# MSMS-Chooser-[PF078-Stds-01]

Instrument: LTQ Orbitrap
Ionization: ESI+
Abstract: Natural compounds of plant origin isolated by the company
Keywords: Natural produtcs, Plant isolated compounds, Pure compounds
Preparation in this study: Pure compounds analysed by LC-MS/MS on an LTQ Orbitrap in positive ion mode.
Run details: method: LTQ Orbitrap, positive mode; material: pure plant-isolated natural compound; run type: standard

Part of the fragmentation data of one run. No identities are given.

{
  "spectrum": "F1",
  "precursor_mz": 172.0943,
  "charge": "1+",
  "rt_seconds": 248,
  "mz_values": [84.960, 89.940, 94.032, 107.950, 122.019, 128.951, 130.966, 148.977, 150.015, 172.094],
  "intensity_values": [3, 4, 14, 6, 7, 4, 10, 20, 17, 100]
}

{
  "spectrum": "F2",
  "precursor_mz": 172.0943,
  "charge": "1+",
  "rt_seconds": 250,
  "mz_values": [57.947, 89.008, 89.940, 92.004, 94.032, 107.950, 122.019, 124.068, 125.961, 130.966, 140.135, 148.977, 150.014, 172.094],
  "intensity_values": [2, 3, 5, 3, 15, 3, 7, 3, 3, 8, 4, 24, 11, 100]
}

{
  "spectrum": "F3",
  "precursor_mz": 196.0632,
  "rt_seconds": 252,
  "mz_values": [55.935, 61.011, 62.019, 72.937, 79.021, 90.948, 100.076, 105.917, 118.925, 131.951, 133.948, 136.935, 149.962, 151.959, 163.038, 164.042, 172.977, 196.063],
  "intensity_values": [12, 24, 13, 12, 9, 21, 16, 17, 48, 13, 10, 17, 10, 13, 16, 47, 13, 100]
}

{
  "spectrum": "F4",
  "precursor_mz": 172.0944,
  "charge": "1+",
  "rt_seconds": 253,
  "mz_values": [60.008, 84.960, 89.940, 94.032, 107.950, 122.019, 125.962, 128.950, 130.967, 148.977, 150.014, 160.984, 172.094],
  "intensity_values": [3, 4, 5, 11, 4, 12, 3, 4, 6, 18, 24, 3, 100]
}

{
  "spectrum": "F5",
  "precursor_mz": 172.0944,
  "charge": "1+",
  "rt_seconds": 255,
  "mz_values": [50.080, 84.960, 89.940, 94.032, 94.037, 107.950, 122.019, 128.951, 130.965, 148.977, 150.014, 172.094],
  "intensity_values": [3, 4, 5, 15, 3, 4, 8, 3, 3, 21, 18, 100]
}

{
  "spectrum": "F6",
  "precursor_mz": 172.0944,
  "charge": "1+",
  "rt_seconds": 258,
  "mz_values": [56.079, 89.940, 94.032, 101.069, 107.950, 122.019, 130.966, 148.977, 150.014, 172.094],
  "intensity_values": [2, 4, 13, 3, 3, 10, 7, 15, 15, 100]
}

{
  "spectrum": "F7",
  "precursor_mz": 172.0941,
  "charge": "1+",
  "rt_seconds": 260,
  "mz_values": [79.920, 89.940, 90.947, 94.032, 107.950, 122.019, 128.951, 130.966, 148.977, 150.014, 172.094],
  "intensity_values": [2, 6, 3, 14, 3, 8, 4, 5, 19, 13, 100]
}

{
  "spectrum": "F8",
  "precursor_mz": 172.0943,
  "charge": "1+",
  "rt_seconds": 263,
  "mz_values": [55.935, 59.888, 84.960, 89.071, 89.940, 90.076, 94.033, 98.984, 122.019, 130.966, 148.977, 150.014, 172.094],
  "intensity_values": [4, 3, 3, 3, 4, 3, 14, 3, 5, 6, 20, 15, 100]
}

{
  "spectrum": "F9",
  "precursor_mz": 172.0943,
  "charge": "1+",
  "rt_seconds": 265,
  "mz_values": [50.930, 59.974, 84.938, 89.940, 92.004, 94.032, 122.019, 125.961, 130.966, 132.003, 148.977, 150.014, 152.834, 172.094],
  "intensity_values": [2, 3, 3, 6, 4, 14, 13, 3, 9, 3, 21, 18, 3, 100]
}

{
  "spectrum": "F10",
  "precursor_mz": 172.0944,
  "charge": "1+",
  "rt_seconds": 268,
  "mz_values": [58.994, 81.961, 92.011, 94.032, 99.003, 122.019, 128.950, 130.966, 148.977, 150.014, 152.931, 153.008, 172.094],
  "intensity_values": [3, 3, 4, 13, 3, 9, 4, 4, 17, 15, 3, 3, 100]
}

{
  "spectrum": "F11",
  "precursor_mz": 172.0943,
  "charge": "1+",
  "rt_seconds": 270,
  "mz_values": [79.093, 84.960, 94.032, 104.998, 107.950, 122.019, 125.960, 130.967, 132.003, 148.976, 150.014, 172.094],
  "intensity_values": [3, 3, 10, 3, 3, 7, 4, 4, 3, 13, 13, 100]
}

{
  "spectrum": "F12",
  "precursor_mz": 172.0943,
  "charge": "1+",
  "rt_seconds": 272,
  "mz_values": [53.989, 89.940, 94.032, 122.019, 130.966, 132.965, 148.977, 150.014, 172.094],
  "intensity_values": [2, 5, 19, 11, 6, 3, 16, 13, 100]
}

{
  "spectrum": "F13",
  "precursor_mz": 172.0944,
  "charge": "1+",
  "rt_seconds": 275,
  "mz_values": [64.001, 66.015, 84.960, 89.940, 92.010, 94.032, 122.019, 125.961, 130.966, 148.977, 150.014, 172.094],
  "intensity_values": [3, 2, 5, 5, 4, 12, 5, 4, 3, 11, 14, 100]
}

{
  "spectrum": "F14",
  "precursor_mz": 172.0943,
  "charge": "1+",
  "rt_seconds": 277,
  "mz_values": [59.948, 89.940, 94.032, 102.948, 122.019, 128.950, 130.966, 148.977, 150.014, 172.094],
  "intensity_values": [2, 4, 12, 2, 7, 4, 4, 12, 13, 100]
}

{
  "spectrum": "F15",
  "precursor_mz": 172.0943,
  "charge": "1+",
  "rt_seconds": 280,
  "mz_values": [89.940, 91.098, 94.032, 122.019, 128.950, 130.966, 148.977, 150.015, 172.094],
  "intensity_values": [5, 3, 14, 7, 4, 4, 13, 19, 100]
}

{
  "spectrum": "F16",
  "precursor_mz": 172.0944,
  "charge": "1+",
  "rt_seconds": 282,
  "mz_values": [87.029, 89.940, 94.032, 107.950, 122.019, 148.976, 150.014, 172.094],
  "intensity_values": [3, 3, 15, 3, 7, 13, 10, 100]
}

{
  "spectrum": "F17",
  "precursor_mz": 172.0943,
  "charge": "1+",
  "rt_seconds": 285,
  "mz_values": [55.935, 72.045, 94.032, 104.008, 122.019, 128.950, 130.966, 148.977, 150.014, 172.094],
  "intensity_values": [2, 3, 19, 3, 5, 5, 6, 7, 18, 100]
}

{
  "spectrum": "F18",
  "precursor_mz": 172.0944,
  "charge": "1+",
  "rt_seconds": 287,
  "mz_values": [94.032, 122.019, 130.967, 146.961, 148.977, 150.014, 172.094],
  "intensity_values": [14, 5, 4, 4, 9, 12, 100]
}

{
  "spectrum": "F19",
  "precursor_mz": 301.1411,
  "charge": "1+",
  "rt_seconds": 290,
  "mz_values": [62.019, 64.970, 69.986, 122.139, 184.915, 223.943, 261.190, 301.140],
  "intensity_values": [13, 7, 7, 7, 8, 14, 9, 100]
}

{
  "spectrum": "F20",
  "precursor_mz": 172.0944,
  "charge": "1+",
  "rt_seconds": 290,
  "mz_values": [51.072, 71.930, 84.960, 92.010, 94.032, 106.874, 110.894, 122.019, 148.977, 150.014, 172.094],
  "intensity_values": [2, 3, 2, 4, 14, 3, 3, 7, 9, 17, 100]
}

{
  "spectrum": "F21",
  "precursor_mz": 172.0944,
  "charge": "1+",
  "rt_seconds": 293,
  "mz_values": [80.012, 84.959, 89.940, 90.074, 94.032, 122.019, 130.966, 145.142, 148.977, 150.014, 172.094],
  "intensity_values": [3, 3, 3, 3, 17, 7, 3, 3, 10, 12, 100]
}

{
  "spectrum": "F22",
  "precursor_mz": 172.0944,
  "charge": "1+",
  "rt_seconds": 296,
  "mz_values": [86.993, 94.027, 94.032, 99.003, 122.019, 127.980, 130.966, 148.977, 150.014, 167.983, 172.094],
  "intensity_values": [3, 3, 17, 4, 7, 3, 3, 7, 11, 3, 100]
}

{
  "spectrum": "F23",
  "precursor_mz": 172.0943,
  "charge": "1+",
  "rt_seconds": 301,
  "mz_values": [64.967, 92.011, 94.032, 122.019, 148.977, 150.014, 152.816, 172.094],
  "intensity_values": [3, 3, 12, 7, 5, 14, 3, 100]
}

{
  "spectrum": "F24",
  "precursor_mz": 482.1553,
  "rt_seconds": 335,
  "mz_values": [81.057, 89.060, 125.068, 133.086, 177.112, 185.902, 225.041, 225.061, 283.174, 301.059, 310.943, 426.927],
  "intensity_values": [6, 100, 7, 42, 10, 6, 10, 10, 60, 16, 8, 7]
}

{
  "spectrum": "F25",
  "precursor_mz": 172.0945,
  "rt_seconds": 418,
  "mz_values": [59.061, 70.066, 85.077, 94.032, 113.107, 114.111, 126.102, 161.076, 172.094],
  "intensity_values": [6, 5, 6, 14, 9, 5, 18, 5, 100]
}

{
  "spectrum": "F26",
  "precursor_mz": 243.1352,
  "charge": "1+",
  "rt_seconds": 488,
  "mz_values": [120.056, 153.009, 161.082, 169.029, 179.093, 202.109, 220.119, 243.136],
  "intensity_values": [7, 6, 90, 5, 8, 100, 34, 18]
}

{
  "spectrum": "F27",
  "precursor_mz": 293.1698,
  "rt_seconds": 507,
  "mz_values": [57.935, 84.960, 85.076, 158.927, 169.881, 176.937, 186.884, 186.922, 189.123, 204.895, 204.932, 230.873, 232.927, 250.938, 269.994, 270.868, 288.879, 293.169],
  "intensity_values": [13, 35, 9, 20, 20, 9, 12, 8, 14, 12, 9, 53, 40, 28, 13, 24, 39, 100]
}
